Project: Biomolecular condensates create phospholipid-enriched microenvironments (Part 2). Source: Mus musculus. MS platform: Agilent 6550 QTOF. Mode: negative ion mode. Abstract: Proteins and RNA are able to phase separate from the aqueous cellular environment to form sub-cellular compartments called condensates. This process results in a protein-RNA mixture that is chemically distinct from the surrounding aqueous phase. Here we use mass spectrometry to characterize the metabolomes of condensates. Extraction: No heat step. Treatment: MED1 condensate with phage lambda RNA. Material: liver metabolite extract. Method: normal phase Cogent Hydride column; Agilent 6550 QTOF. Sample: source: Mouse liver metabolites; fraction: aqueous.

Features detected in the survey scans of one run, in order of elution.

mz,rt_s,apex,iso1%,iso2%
264.074,593,2.0e4,-,-
160.025,593,2.0e4,-,-
322.035,593,1.8e4,-,-
252.015,593,1.4e4,-,-
359.038,594,3.4e4,-,-
345.000,594,3.2e4,-,-
175.938,594,2.8e4,-,-
336.050,594,2.8e4,-,-
185.057,594,2.6e4,-,-
502.929,594,2.6e4,-,-
360.035,594,2.0e4,-,-
102.056,596,3.7e4,-,-
621.134,598,3.6e4,-,-
123.044,598,3.5e4,-,-
435.070,598,2.8e4,-,-
447.035,598,2.7e4,-,-
313.065,598,2.7e4,-,-
176.936,600,3.8e4,-,-
195.906,600,2.6e4,-,-
620.150,602,4.2e4,-,-
638.109,603,4.1e4,-,-
144.547,603,2.8e4,-,-
603.188,604,4.1e4,-,-
202.120,606,3.9e4,-,-
272.089,606,3.5e4,-,-
288.122,608,4.2e4,-,-
314.996,610,4.3e4,-,-
203.068,610,3.5e4,-,-
186.975,610,2.4e4,-,-
242.987,610,2.3e4,-,-
218.078,611,2.7e4,-,-
341.003,611,2.4e4,-,-
310.902,612,3.8e4,-,-
252.915,612,3.2e4,-,-
316.043,612,2.8e4,-,-
154.949,612,2.6e4,-,-
418.965,614,4.3e4,-,-
416.966,614,3.4e4,-,-
288.998,615,3.3e4,-,-
145.540,617,3.3e4,-,-
605.156,618,4.1e4,-,-
203.104,629,3.3e4,-,-
343.997,639,3.7e4,-,-
100.934,639,3.5e4,-,-
335.048,639,3.1e4,-,-
60.017,639,3.0e4,-,-
340.001,639,2.8e4,-,-
622.125,653,3.7e4,-,-
238.892,654,3.2e4,-,-
164.012,655,4.1e4,-,-
145.540,663,3.7e4,-,-
159.114,664,3.5e4,-,-
445.032,670,3.6e4,-,-
581.124,672,4.3e4,-,-
145.540,683,3.5e4,-,-
100.934,683,3.0e4,-,-
343.996,684,3.3e4,-,-
335.046,684,3.0e4,-,-
141.067,687,3.4e4,-,-
335.047,694,2.9e4,-,-
342.886,695,3.2e4,-,-
521.102,696,4.1e4,-,-
282.919,697,2.8e4,-,-
158.993,699,4.0e4,-,-
317.922,699,3.8e4,-,-
301.908,699,3.5e4,-,-
144.991,700,2.6e4,-,-
175.073,701,4.0e4,-,-
99.971,701,2.4e4,-,-
192.962,702,4.0e4,-,-
141.017,702,3.3e4,-,-
156.944,702,2.1e4,-,-
292.943,703,3.3e4,-,-
224.948,703,3.1e4,-,-
276.875,703,2.6e4,-,-
259.022,703,2.0e4,-,-
226.944,704,2.4e4,-,-
244.954,705,4.1e4,-,-
404.847,706,2.7e4,-,-
406.842,706,2.0e4,-,-
263.910,707,2.4e4,-,-
102.975,708,3.8e4,-,-
442.810,708,3.5e4,-,-
440.814,708,2.1e4,-,-
522.783,708,2.0e4,-,-
426.851,709,2.5e4,-,-
724.740,709,2.2e4,-,-
563.798,710,2.2e4,-,-
742.751,710,1.6e4,-,-
298.879,711,2.7e4,-,-
642.772,711,2.2e4,-,-
366.884,711,2.1e4,-,-
323.877,711,2.0e4,-,-
644.768,711,1.7e4,-,-
424.855,712,4.0e4,-,-
378.852,712,3.8e4,-,-
346.878,712,2.3e4,-,-
622.766,712,2.2e4,-,-
94.981,712,1.6e4,-,-
562.799,713,3.4e4,-,-
